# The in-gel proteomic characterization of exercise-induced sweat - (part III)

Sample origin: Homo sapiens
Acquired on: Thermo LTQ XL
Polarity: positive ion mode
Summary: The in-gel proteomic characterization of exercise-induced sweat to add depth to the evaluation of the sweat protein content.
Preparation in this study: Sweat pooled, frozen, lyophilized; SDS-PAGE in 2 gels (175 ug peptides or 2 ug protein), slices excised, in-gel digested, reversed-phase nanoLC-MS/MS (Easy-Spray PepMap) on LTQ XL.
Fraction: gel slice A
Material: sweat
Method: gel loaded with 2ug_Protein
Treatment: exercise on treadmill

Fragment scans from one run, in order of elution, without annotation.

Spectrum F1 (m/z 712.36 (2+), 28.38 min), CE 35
519.30 / 28; 576.33 / 100; 609.44 / 23; 628.31 / 17; 646.36 / 11; 689.51 / 46;
693.50 / 15; 694.37 / 74; 695.18 / 10; 760.43 / 45; 812.31 / 24; 830.36 / 24;
831.54 / 18; 848.52 / 23; 887.42 / 10; 905.52 / 13; 932.64 / 16; 1019.71 / 14;
1178.51 / 10; 1241.47 / 16; 1259.48 / 23; 1277.52 / 55

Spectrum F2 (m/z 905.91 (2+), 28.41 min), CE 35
447.39 / 8; 631.40 / 77; 688.35 / 10; 706.48 / 24; 774.55 / 5; 775.48 / 21;
792.80 / 9; 793.47 / 58; 869.24 / 7; 878.91 / 10; 879.59 / 5; 887.34 / 55;
888.00 / 100; 888.70 / 23; 1000.50 / 33; 1018.37 / 19; 1019.65 / 7; 1087.43 / 9;
1105.51 / 9; 1126.35 / 8; 1144.63 / 32; 1162.52 / 37

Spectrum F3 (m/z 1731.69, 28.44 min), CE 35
1117.27 / 29; 1206.44 / 37; 1233.39 / 77; 1421.29 / 24; 1447.37 / 37; 1498.40 / 55;
1516.79 / 59; 1518.91 / 19; 1586.07 / 100; 1627.79 / 20

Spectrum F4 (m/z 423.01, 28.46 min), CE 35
147.97 / 4; 180.95 / 12; 200.01 / 3; 210.03 / 3; 231.99 / 3; 234.08 / 3;
265.01 / 100; 266.10 / 4; 293.16 / 6; 294.18 / 2; 323.07 / 3; 364.04 / 3;
387.04 / 3; 401.98 / 2; 403.50 / 3; 404.27 / 10; 405.10 / 12; 406.18 / 2;
413.46 / 14

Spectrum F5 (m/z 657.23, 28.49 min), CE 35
204.08 / 45; 273.99 / 22; 291.93 / 17; 366.20 / 100; 421.88 / 14; 542.97 / 10;
566.93 / 10; 610.98 / 17; 613.45 / 13; 621.16 / 12; 626.34 / 13; 634.61 / 13;
635.42 / 13; 636.68 / 23; 638.48 / 43; 639.21 / 93; 640.27 / 16; 641.06 / 13;
645.03 / 10; 646.79 / 20; 647.70 / 38; 648.64 / 23

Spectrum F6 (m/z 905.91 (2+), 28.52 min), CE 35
447.33 / 7; 631.46 / 64; 688.39 / 10; 691.58 / 8; 706.37 / 24; 774.51 / 6;
775.53 / 18; 792.29 / 6; 793.41 / 49; 879.13 / 13; 886.12 / 8; 887.36 / 46;
888.01 / 100; 888.67 / 22; 889.68 / 7; 1000.34 / 28; 1018.37 / 15; 1019.60 / 6;
1087.53 / 11; 1105.57 / 9; 1144.38 / 29; 1162.58 / 30

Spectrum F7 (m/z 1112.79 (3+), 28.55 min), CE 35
1086.32 / 100

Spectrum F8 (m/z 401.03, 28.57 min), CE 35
135.08 / 3; 175.18 / 3; 187.90 / 12; 209.95 / 100; 233.97 / 3; 248.98 / 8;
263.93 / 30; 265.07 / 11; 266.00 / 16; 272.10 / 9; 280.07 / 3; 298.07 / 6;
324.02 / 5; 336.03 / 8; 356.28 / 3; 357.02 / 3; 365.14 / 3; 382.12 / 25;
383.11 / 40; 384.08 / 13; 385.01 / 26; 386.04 / 9

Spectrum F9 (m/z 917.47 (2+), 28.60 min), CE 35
428.40 / 96; 429.46 / 19; 499.32 / 36; 706.12 / 54; 804.58 / 51; 873.34 / 19;
874.37 / 15; 885.45 / 16; 887.05 / 74; 899.35 / 82; 900.23 / 78; 901.33 / 16;
1088.69 / 18; 1248.80 / 16; 1335.56 / 45; 1336.53 / 15; 1372.72 / 15; 1388.35 / 18;
1389.48 / 49; 1390.60 / 16; 1406.75 / 100; 1407.79 / 32

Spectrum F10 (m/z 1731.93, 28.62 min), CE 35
1044.75 / 27; 1120.52 / 32; 1192.60 / 11; 1490.17 / 26; 1659.97 / 52; 1673.72 / 100;
1700.70 / 39

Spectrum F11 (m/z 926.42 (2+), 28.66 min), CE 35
447.37 / 19; 631.42 / 8; 775.42 / 17; 809.26 / 13; 813.28 / 10; 855.78 / 13;
860.79 / 9; 869.90 / 26; 870.63 / 9; 890.75 / 7; 894.98 / 8; 895.78 / 8;
899.29 / 8; 900.00 / 7; 903.63 / 22; 904.63 / 8; 907.82 / 28; 908.85 / 100;
912.66 / 13; 1107.59 / 13; 1178.69 / 9; 1387.52 / 12

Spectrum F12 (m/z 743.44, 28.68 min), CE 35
254.42 / 6; 255.22 / 20; 272.18 / 14; 320.15 / 16; 337.03 / 14; 341.27 / 6;
385.29 / 8; 436.14 / 18; 454.29 / 8; 472.33 / 8; 571.36 / 7; 628.95 / 8;
689.03 / 7; 697.00 / 9; 699.51 / 58; 707.36 / 16; 708.46 / 8; 713.65 / 17;
724.82 / 40; 725.53 / 100; 726.48 / 24; 733.80 / 14

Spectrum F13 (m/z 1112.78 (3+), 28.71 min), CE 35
1086.50 / 100

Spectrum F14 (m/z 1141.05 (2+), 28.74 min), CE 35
400.20 / 30; 529.39 / 21; 700.51 / 22; 772.49 / 75; 871.53 / 54; 872.59 / 16;
970.74 / 35; 971.81 / 32; 1081.57 / 19; 1098.72 / 48; 1099.77 / 32; 1114.58 / 30;
1123.04 / 17; 1123.81 / 100; 1124.56 / 32; 1211.81 / 23; 1410.64 / 16; 1454.51 / 15;
1555.96 / 34; 1684.77 / 19; 1685.78 / 14; 1882.03 / 20

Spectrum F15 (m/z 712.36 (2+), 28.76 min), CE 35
322.14 / 42; 519.36 / 18; 576.32 / 62; 598.14 / 15; 618.56 / 15; 676.20 / 15;
677.28 / 15; 689.51 / 28; 691.12 / 13; 692.25 / 22; 693.18 / 13; 694.30 / 100;
695.21 / 26; 702.73 / 45; 760.66 / 28; 812.36 / 18; 830.35 / 17; 831.57 / 21;
848.34 / 22; 932.61 / 19; 1259.30 / 14; 1277.47 / 21

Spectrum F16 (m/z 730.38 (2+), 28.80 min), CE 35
390.26 / 20; 414.26 / 24; 485.33 / 18; 584.40 / 50; 632.39 / 41; 645.46 / 67;
674.06 / 38; 711.56 / 19; 712.59 / 22; 713.37 / 29; 721.51 / 21; 747.41 / 23;
828.44 / 28; 876.51 / 100; 877.61 / 22; 975.52 / 52; 1046.59 / 55; 1047.67 / 17;
1070.61 / 21; 1161.65 / 77; 1162.78 / 24; 1256.63 / 30

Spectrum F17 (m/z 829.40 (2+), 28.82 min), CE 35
580.31 / 53; 584.31 / 20; 600.36 / 17; 640.38 / 12; 658.35 / 21; 693.33 / 64;
713.51 / 13; 777.40 / 26; 792.44 / 26; 793.37 / 21; 806.60 / 19; 810.42 / 100;
811.39 / 74; 812.03 / 27; 863.51 / 48; 934.50 / 24; 947.55 / 14; 965.57 / 17;
1060.53 / 18; 1078.53 / 46; 1165.66 / 25; 1252.62 / 25

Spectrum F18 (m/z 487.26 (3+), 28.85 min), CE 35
204.13 / 20; 278.75 / 47; 343.27 / 18; 357.18 / 19; 390.27 / 50; 397.29 / 29;
414.82 / 52; 426.98 / 31; 438.82 / 16; 457.29 / 33; 468.49 / 35; 469.21 / 44;
470.11 / 25; 471.31 / 47; 519.34 / 100; 584.33 / 57; 632.40 / 33; 674.06 / 44;
713.46 / 25; 747.42 / 71; 828.53 / 22; 876.39 / 24

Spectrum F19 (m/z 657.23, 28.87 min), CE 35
204.09 / 38; 274.11 / 21; 291.94 / 15; 366.14 / 100; 542.97 / 11; 582.96 / 10;
591.85 / 13; 592.80 / 10; 596.87 / 12; 612.93 / 12; 618.62 / 10; 619.51 / 11;
620.90 / 20; 623.97 / 13; 628.05 / 12; 634.21 / 24; 637.26 / 13; 638.35 / 49;
639.18 / 67; 640.22 / 29; 647.72 / 35; 648.46 / 17

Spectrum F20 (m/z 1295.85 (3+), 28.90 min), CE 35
657.29 / 11; 1150.35 / 9; 1198.49 / 20; 1199.38 / 7; 1214.21 / 7; 1231.67 / 6;
1251.66 / 6; 1268.46 / 5; 1277.65 / 11; 1278.69 / 19; 1388.71 / 34; 1389.46 / 6;
1396.66 / 8; 1461.14 / 10; 1469.81 / 100; 1534.08 / 22; 1542.12 / 15; 1615.13 / 96;
1615.78 / 29; 1652.46 / 26; 1725.40 / 6; 1797.70 / 32

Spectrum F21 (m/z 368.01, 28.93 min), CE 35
138.05 / 4; 139.08 / 5; 168.06 / 4; 169.14 / 5; 200.01 / 8; 205.00 / 5;
231.95 / 12; 233.95 / 25; 264.95 / 100; 265.98 / 100; 292.04 / 5; 307.12 / 4;
308.03 / 6; 323.15 / 5; 324.09 / 4; 327.08 / 7; 332.09 / 4; 340.07 / 3;
349.04 / 19; 350.00 / 36; 351.11 / 14; 359.02 / 5

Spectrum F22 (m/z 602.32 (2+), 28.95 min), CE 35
288.14 / 11; 305.31 / 13; 383.12 / 21; 433.30 / 11; 458.98 / 9; 487.93 / 13;
514.26 / 13; 556.13 / 10; 562.36 / 33; 571.66 / 15; 579.39 / 9; 580.41 / 13;
583.28 / 11; 584.19 / 43; 585.01 / 70; 592.37 / 29; 593.25 / 61; 593.96 / 10;
690.46 / 64; 803.53 / 62; 916.63 / 100; 1017.58 / 14

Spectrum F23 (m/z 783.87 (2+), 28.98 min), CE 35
447.25 / 17; 576.35 / 22; 646.15 / 12; 664.54 / 17; 668.58 / 34; 669.66 / 13;
672.41 / 12; 689.34 / 66; 702.05 / 18; 710.97 / 51; 711.70 / 10; 761.20 / 11;
762.15 / 16; 765.42 / 48; 766.54 / 66; 774.63 / 15; 878.47 / 100; 903.37 / 19;
991.53 / 78; 1120.63 / 82; 1291.65 / 16; 1420.76 / 23

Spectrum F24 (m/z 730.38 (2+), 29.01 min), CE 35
414.22 / 30; 557.57 / 24; 584.47 / 38; 632.52 / 39; 645.38 / 45; 646.08 / 29;
673.85 / 25; 694.09 / 28; 711.41 / 36; 712.27 / 87; 713.36 / 66; 721.75 / 37;
816.52 / 26; 828.32 / 24; 876.51 / 87; 877.61 / 26; 975.57 / 57; 1031.53 / 25;
1046.65 / 70; 1070.56 / 25; 1161.57 / 100; 1162.68 / 23

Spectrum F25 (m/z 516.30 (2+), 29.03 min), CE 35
185.12 / 7; 212.59 / 4; 213.27 / 8; 361.17 / 4; 384.12 / 3; 456.98 / 4;
462.38 / 11; 469.91 / 5; 471.22 / 3; 479.85 / 4; 496.02 / 4; 497.38 / 11;
498.17 / 19; 499.16 / 17; 507.29 / 10; 570.38 / 5; 575.53 / 4; 704.48 / 5;
801.56 / 3; 819.45 / 100; 820.62 / 5; 932.46 / 5

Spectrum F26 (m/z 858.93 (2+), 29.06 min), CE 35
303.17 / 17; 432.28 / 13; 503.31 / 39; 539.48 / 37; 618.35 / 24; 667.40 / 12;
705.38 / 100; 738.44 / 14; 795.36 / 22; 818.50 / 20; 840.85 / 29; 841.79 / 63;
850.03 / 43; 905.52 / 55; 977.37 / 23; 994.53 / 12; 995.46 / 11; 1033.51 / 37;
1161.63 / 34; 1196.62 / 18; 1396.72 / 12; 1475.85 / 25

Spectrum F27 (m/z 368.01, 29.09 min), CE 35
138.10 / 5; 139.09 / 5; 167.93 / 5; 200.10 / 7; 205.10 / 7; 231.99 / 14;
234.04 / 19; 257.92 / 4; 264.99 / 75; 266.03 / 100; 291.91 / 4; 307.18 / 3;
308.00 / 6; 322.11 / 4; 324.11 / 5; 327.02 / 8; 339.92 / 6; 348.25 / 3;
349.14 / 19; 350.05 / 33; 351.11 / 11; 358.92 / 4

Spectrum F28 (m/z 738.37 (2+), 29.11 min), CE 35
424.29 / 4; 489.29 / 5; 527.14 / 4; 529.20 / 5; 553.36 / 5; 611.07 / 100;
625.53 / 5; 667.63 / 32; 682.33 / 4; 716.50 / 4; 720.38 / 10; 721.21 / 22;
722.12 / 6; 729.52 / 4; 795.45 / 4; 830.46 / 4; 923.33 / 4; 924.42 / 5;
1035.64 / 5; 1052.44 / 7; 1220.66 / 29; 1221.64 / 15

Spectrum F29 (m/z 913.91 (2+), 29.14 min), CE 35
447.30 / 39; 702.24 / 68; 703.24 / 23; 704.22 / 27; 791.45 / 29; 792.31 / 16;
808.84 / 21; 809.47 / 80; 877.80 / 24; 886.76 / 16; 887.36 / 36; 892.39 / 46;
893.89 / 29; 895.32 / 40; 896.03 / 100; 896.75 / 35; 898.93 / 26; 999.94 / 21;
1000.64 / 41; 1018.36 / 32; 1105.59 / 16; 1380.61 / 30

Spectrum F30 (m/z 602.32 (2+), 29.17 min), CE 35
305.24 / 10; 383.20 / 16; 487.90 / 17; 511.32 / 10; 537.67 / 11; 558.42 / 11;
562.40 / 33; 565.71 / 13; 571.20 / 10; 572.16 / 8; 574.72 / 8; 579.63 / 22;
580.64 / 12; 582.31 / 12; 583.83 / 67; 584.97 / 100; 592.57 / 67; 593.43 / 73;
690.32 / 37; 698.18 / 8; 803.50 / 43; 916.65 / 75

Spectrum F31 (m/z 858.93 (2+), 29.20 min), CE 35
303.11 / 12; 503.22 / 34; 539.33 / 38; 618.31 / 21; 667.50 / 10; 705.42 / 100;
738.40 / 16; 795.52 / 18; 818.54 / 19; 832.67 / 13; 840.97 / 35; 841.68 / 70;
850.11 / 37; 905.49 / 56; 977.42 / 20; 1012.66 / 10; 1016.52 / 11; 1033.54 / 39;
1161.66 / 42; 1196.69 / 23; 1396.72 / 10; 1475.84 / 23

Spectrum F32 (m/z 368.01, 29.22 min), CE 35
137.94 / 6; 138.99 / 5; 168.14 / 4; 168.96 / 4; 199.98 / 7; 204.02 / 6;
205.14 / 6; 231.93 / 9; 233.95 / 22; 264.99 / 70; 265.97 / 100; 291.96 / 4;
307.86 / 7; 309.13 / 5; 321.98 / 5; 326.86 / 8; 332.17 / 4; 340.21 / 4;
349.19 / 21; 350.07 / 28; 351.20 / 12; 359.34 / 3

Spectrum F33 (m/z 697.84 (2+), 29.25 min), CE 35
491.38 / 32; 559.13 / 15; 590.17 / 32; 640.24 / 16; 641.25 / 15; 658.18 / 53;
661.02 / 17; 675.10 / 14; 679.27 / 56; 680.21 / 51; 688.02 / 45; 688.96 / 24;
736.95 / 16; 737.55 / 100; 836.46 / 58; 892.43 / 67; 893.28 / 39; 900.45 / 23;
904.34 / 20; 949.57 / 17; 1071.53 / 13; 1151.70 / 31

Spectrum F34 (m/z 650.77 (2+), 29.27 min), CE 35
338.13 / 53; 373.97 / 17; 453.19 / 33; 519.25 / 22; 536.06 / 22; 582.25 / 89;
591.12 / 16; 593.71 / 32; 614.85 / 18; 620.23 / 29; 632.27 / 68; 633.27 / 95;
634.31 / 23; 641.29 / 33; 681.43 / 51; 702.41 / 27; 719.28 / 32; 812.42 / 32;
927.43 / 90; 963.43 / 21; 1038.53 / 20; 1055.64 / 100

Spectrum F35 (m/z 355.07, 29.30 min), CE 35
266.96 / 100; 284.90 / 14; 336.27 / 2; 337.07 / 7; 339.03 / 4

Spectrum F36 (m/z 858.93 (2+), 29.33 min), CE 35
303.28 / 15; 432.43 / 16; 503.33 / 39; 539.34 / 34; 618.35 / 19; 705.34 / 99;
738.37 / 16; 795.57 / 15; 818.44 / 20; 832.80 / 14; 840.19 / 29; 841.35 / 100;
842.19 / 17; 850.11 / 47; 899.58 / 18; 905.52 / 34; 985.90 / 21; 1033.60 / 38;
1040.51 / 14; 1161.61 / 37; 1196.65 / 20; 1475.74 / 18

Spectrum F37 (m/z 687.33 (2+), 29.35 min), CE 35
386.18 / 100; 430.19 / 10; 448.16 / 21; 514.28 / 26; 561.16 / 26; 571.36 / 86;
651.01 / 8; 656.39 / 21; 668.75 / 8; 669.41 / 29; 670.20 / 14; 674.22 / 46;
678.35 / 19; 700.49 / 53; 785.41 / 14; 803.35 / 34; 813.50 / 77; 860.57 / 11;
926.55 / 31; 970.31 / 14; 988.43 / 67; 1112.67 / 24

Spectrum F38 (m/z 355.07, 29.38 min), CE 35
267.00 / 100; 284.85 / 13; 336.46 / 2; 337.12 / 6; 339.17 / 5

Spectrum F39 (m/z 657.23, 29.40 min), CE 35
204.03 / 23; 274.08 / 25; 292.14 / 20; 366.17 / 100; 384.12 / 12; 421.92 / 40;
494.47 / 15; 543.03 / 14; 574.33 / 12; 584.42 / 17; 610.89 / 18; 620.75 / 15;
621.52 / 13; 624.39 / 15; 626.07 / 13; 637.14 / 19; 638.27 / 33; 639.25 / 92;
640.53 / 11; 645.10 / 12; 647.67 / 24; 648.53 / 16

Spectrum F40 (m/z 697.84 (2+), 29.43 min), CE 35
462.13 / 18; 491.26 / 21; 590.37 / 20; 658.24 / 23; 662.35 / 16; 675.66 / 16;
676.50 / 34; 679.45 / 55; 680.35 / 55; 681.28 / 40; 688.12 / 63; 689.05 / 40;
690.08 / 33; 737.39 / 90; 825.54 / 17; 836.52 / 62; 892.44 / 100; 893.19 / 26;
900.92 / 28; 904.49 / 17; 1071.60 / 19; 1151.69 / 30

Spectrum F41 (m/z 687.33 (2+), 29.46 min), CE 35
386.25 / 100; 430.18 / 11; 448.21 / 23; 514.43 / 24; 561.12 / 29; 571.38 / 83;
656.24 / 24; 657.24 / 9; 668.68 / 23; 669.58 / 41; 670.40 / 13; 674.26 / 45;
678.29 / 22; 700.46 / 54; 785.29 / 15; 803.41 / 29; 813.59 / 75; 860.47 / 10;
926.52 / 31; 970.46 / 15; 988.37 / 64; 1112.69 / 23

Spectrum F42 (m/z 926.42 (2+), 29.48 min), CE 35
447.27 / 30; 571.45 / 37; 631.29 / 13; 775.52 / 21; 809.40 / 14; 861.25 / 15;
870.02 / 43; 888.68 / 13; 891.25 / 19; 895.47 / 13; 903.76 / 18; 904.38 / 15;
906.29 / 11; 907.92 / 42; 908.76 / 100; 909.66 / 24; 910.92 / 12; 912.80 / 19;
1107.72 / 12; 1178.59 / 16; 1387.67 / 21; 1405.49 / 17

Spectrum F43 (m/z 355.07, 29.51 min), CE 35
266.98 / 100; 284.35 / 4; 284.96 / 13; 337.09 / 7; 339.10 / 4

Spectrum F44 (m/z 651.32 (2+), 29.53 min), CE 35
338.21 / 13; 453.23 / 5; 506.81 / 100; 537.00 / 5; 555.24 / 6; 572.36 / 39;
582.39 / 15; 620.09 / 5; 624.89 / 6; 626.31 / 8; 632.38 / 13; 633.23 / 25;
634.21 / 9; 641.71 / 7; 681.32 / 7; 729.49 / 10; 844.62 / 5; 927.45 / 10;
963.27 / 6; 1012.59 / 33; 1055.51 / 17; 1056.66 / 6

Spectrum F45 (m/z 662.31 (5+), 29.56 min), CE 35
338.28 / 12; 543.54 / 39; 546.33 / 14; 595.33 / 24; 616.22 / 12; 617.47 / 70;
618.38 / 20; 634.49 / 11; 641.90 / 18; 643.21 / 26; 644.23 / 73; 645.23 / 19;
646.13 / 13; 652.31 / 31; 653.11 / 23; 716.76 / 13; 729.45 / 17; 770.83 / 100;
795.22 / 20; 799.63 / 22; 832.28 / 11; 985.40 / 16

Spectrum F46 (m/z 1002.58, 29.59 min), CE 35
597.16 / 6; 683.28 / 9; 697.36 / 5; 701.44 / 6; 729.33 / 6; 746.56 / 5;
764.39 / 16; 767.25 / 8; 782.39 / 34; 783.51 / 5; 796.39 / 20; 800.43 / 47;
814.34 / 16; 877.57 / 34; 878.60 / 5; 885.33 / 6; 895.52 / 63; 896.63 / 5;
913.47 / 100; 966.57 / 10; 983.82 / 7; 984.56 / 28

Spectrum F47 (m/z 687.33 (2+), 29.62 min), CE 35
386.28 / 72; 448.41 / 12; 514.44 / 16; 553.28 / 22; 561.19 / 26; 571.37 / 100;
572.43 / 10; 650.79 / 16; 656.24 / 13; 667.08 / 11; 668.48 / 40; 669.38 / 58;
670.36 / 21; 674.40 / 33; 678.32 / 23; 700.45 / 41; 803.37 / 19; 813.53 / 68;
860.42 / 12; 926.60 / 27; 988.42 / 54; 1112.67 / 18

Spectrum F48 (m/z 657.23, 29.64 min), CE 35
204.15 / 33; 273.92 / 32; 366.15 / 100; 384.13 / 17; 419.93 / 16; 421.92 / 51;
543.47 / 31; 611.34 / 20; 612.41 / 22; 618.75 / 28; 621.18 / 22; 623.56 / 18;
624.85 / 15; 626.89 / 16; 631.94 / 15; 634.61 / 18; 636.49 / 38; 638.46 / 63;
639.33 / 100; 640.29 / 21; 647.36 / 20; 648.10 / 30

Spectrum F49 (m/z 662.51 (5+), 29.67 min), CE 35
338.20 / 13; 543.54 / 49; 595.34 / 11; 613.43 / 19; 616.10 / 13; 617.61 / 11;
618.46 / 24; 641.82 / 17; 644.16 / 50; 645.20 / 21; 646.04 / 12; 653.06 / 30;
653.92 / 15; 712.37 / 10; 716.94 / 40; 745.32 / 18; 749.28 / 12; 766.41 / 21;
770.91 / 100; 795.02 / 15; 799.64 / 31; 985.57 / 12

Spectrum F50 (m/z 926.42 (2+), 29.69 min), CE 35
447.32 / 21; 571.42 / 37; 631.45 / 16; 688.53 / 18; 775.32 / 23; 869.95 / 31;
880.80 / 20; 881.42 / 15; 885.59 / 15; 894.17 / 21; 895.08 / 37; 896.15 / 15;
903.72 / 53; 904.61 / 16; 906.34 / 25; 907.23 / 43; 907.86 / 28; 908.48 / 100;
909.30 / 96; 911.17 / 21; 912.50 / 17; 916.64 / 27

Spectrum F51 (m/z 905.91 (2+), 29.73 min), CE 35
447.29 / 14; 631.36 / 35; 688.51 / 22; 705.40 / 8; 706.45 / 10; 774.70 / 16;
775.55 / 66; 792.42 / 34; 793.38 / 31; 869.47 / 9; 870.36 / 7; 887.30 / 64;
887.91 / 100; 888.63 / 55; 889.76 / 10; 1000.37 / 60; 1001.52 / 11; 1018.35 / 39;
1087.47 / 15; 1105.43 / 11; 1144.46 / 20; 1162.45 / 17

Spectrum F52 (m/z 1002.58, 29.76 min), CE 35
584.12 / 6; 628.51 / 6; 666.09 / 6; 701.38 / 8; 746.68 / 6; 764.37 / 17;
767.30 / 7; 778.41 / 8; 782.44 / 29; 783.51 / 6; 790.40 / 7; 796.29 / 26;
800.41 / 37; 814.57 / 13; 877.43 / 39; 895.45 / 62; 896.68 / 7; 913.48 / 100;
966.48 / 12; 983.92 / 10; 984.67 / 41; 985.68 / 11

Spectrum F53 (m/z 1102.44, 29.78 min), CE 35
669.19 / 8; 740.29 / 16; 758.15 / 13; 789.32 / 8; 800.36 / 9; 810.23 / 11;
828.23 / 10; 853.39 / 10; 854.38 / 6; 857.35 / 14; 871.19 / 23; 881.23 / 23;
890.27 / 34; 899.23 / 24; 925.20 / 10; 942.50 / 10; 952.47 / 82; 970.37 / 100;
1067.49 / 10; 1083.71 / 11; 1084.68 / 40; 1085.57 / 49

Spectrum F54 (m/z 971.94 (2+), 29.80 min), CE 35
730.35 / 16; 791.50 / 17; 798.51 / 13; 809.19 / 25; 809.85 / 13; 874.73 / 20;
905.31 / 14; 908.48 / 29; 909.47 / 17; 917.84 / 11; 922.75 / 12; 936.44 / 14;
938.99 / 16; 943.44 / 13; 949.73 / 17; 953.24 / 100; 954.11 / 99; 955.23 / 12;
1116.50 / 12; 1134.51 / 40; 1165.85 / 13; 1482.72 / 15

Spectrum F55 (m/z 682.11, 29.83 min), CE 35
277.97 / 7; 338.14 / 21; 447.06 / 8; 453.34 / 10; 454.16 / 19; 470.35 / 8;
471.14 / 26; 567.87 / 10; 621.27 / 8; 635.60 / 9; 637.50 / 11; 646.12 / 17;
648.11 / 10; 652.13 / 15; 653.35 / 10; 659.70 / 10; 663.30 / 50; 664.33 / 100;
665.27 / 61; 667.01 / 8; 672.27 / 16; 673.15 / 24

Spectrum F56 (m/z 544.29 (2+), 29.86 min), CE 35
303.30 / 34; 312.12 / 21; 418.25 / 95; 436.22 / 23; 444.16 / 13; 508.26 / 9;
509.11 / 15; 522.19 / 18; 526.16 / 48; 527.09 / 31; 531.32 / 100; 532.45 / 9;
534.50 / 14; 535.52 / 54; 557.27 / 25; 644.46 / 35; 652.35 / 25; 670.37 / 47;
758.47 / 85; 759.57 / 9; 785.26 / 19; 871.68 / 14

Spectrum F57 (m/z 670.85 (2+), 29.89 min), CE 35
356.38 / 8; 364.93 / 100; 422.34 / 4; 457.96 / 32; 484.29 / 6; 555.44 / 4;
572.19 / 5; 598.40 / 12; 606.56 / 4; 613.38 / 4; 634.00 / 3; 652.23 / 15;
653.13 / 12; 660.97 / 7; 662.18 / 24; 711.52 / 8; 746.25 / 8; 826.50 / 8;
897.62 / 6; 898.73 / 3; 1166.53 / 8; 1184.68 / 7

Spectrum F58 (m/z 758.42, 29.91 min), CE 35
267.22 / 4; 285.33 / 4; 286.19 / 8; 303.18 / 62; 522.96 / 4; 572.53 / 4;
644.06 / 5; 711.99 / 4; 717.87 / 4; 720.01 / 9; 721.68 / 6; 722.32 / 6;
724.47 / 6; 726.19 / 5; 737.41 / 7; 738.38 / 5; 739.57 / 10; 740.22 / 24;
740.86 / 14; 741.48 / 100; 748.23 / 4; 749.14 / 11

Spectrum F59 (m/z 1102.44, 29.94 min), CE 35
740.17 / 22; 758.18 / 15; 810.23 / 9; 839.52 / 15; 853.28 / 16; 854.22 / 10;
857.04 / 18; 871.33 / 28; 881.23 / 34; 890.26 / 24; 899.43 / 27; 925.27 / 13;
942.60 / 9; 952.50 / 79; 969.81 / 15; 970.44 / 100; 1066.54 / 10; 1067.45 / 18;
1071.67 / 8; 1083.43 / 15; 1084.34 / 46; 1085.45 / 68

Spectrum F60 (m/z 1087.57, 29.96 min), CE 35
303.25 / 7; 635.30 / 4; 692.26 / 4; 732.20 / 4; 758.27 / 5; 871.47 / 7;
876.94 / 4; 954.67 / 5; 970.87 / 4; 972.68 / 100; 1009.55 / 4; 1014.15 / 4;
1028.72 / 4; 1042.59 / 5; 1043.64 / 8; 1051.49 / 5; 1052.64 / 9; 1054.12 / 6;
1055.35 / 5; 1068.49 / 12; 1069.61 / 55; 1070.63 / 55

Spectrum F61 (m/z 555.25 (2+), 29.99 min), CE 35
187.07 / 12; 303.20 / 10; 316.13 / 18; 369.22 / 12; 387.12 / 30; 390.21 / 29;
453.23 / 11; 462.21 / 18; 509.09 / 47; 518.98 / 8; 528.17 / 8; 536.75 / 22;
537.37 / 84; 538.28 / 12; 546.49 / 15; 573.18 / 27; 720.34 / 19; 723.41 / 100;
724.55 / 10; 794.50 / 79; 807.42 / 18; 923.48 / 29

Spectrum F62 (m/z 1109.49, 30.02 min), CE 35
390.31 / 17; 520.29 / 14; 528.28 / 9; 537.36 / 51; 573.39 / 12; 675.41 / 10;
702.34 / 9; 706.28 / 12; 720.40 / 14; 723.43 / 50; 794.43 / 65; 799.39 / 10;
923.53 / 15; 945.52 / 11; 946.38 / 21; 962.96 / 11; 963.57 / 33; 994.58 / 97;
1074.47 / 10; 1090.48 / 12; 1091.54 / 57; 1092.60 / 100

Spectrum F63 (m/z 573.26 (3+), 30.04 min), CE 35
299.08 / 14; 327.11 / 6; 337.07 / 3; 338.05 / 5; 459.00 / 3; 506.61 / 3;
510.24 / 3; 526.89 / 4; 537.25 / 7; 538.25 / 4; 550.76 / 3; 552.98 / 3;
554.28 / 8; 555.21 / 15; 556.19 / 6; 557.52 / 13; 563.66 / 7; 615.13 / 7;
687.69 / 4; 696.60 / 100; 705.49 / 4; 778.14 / 10
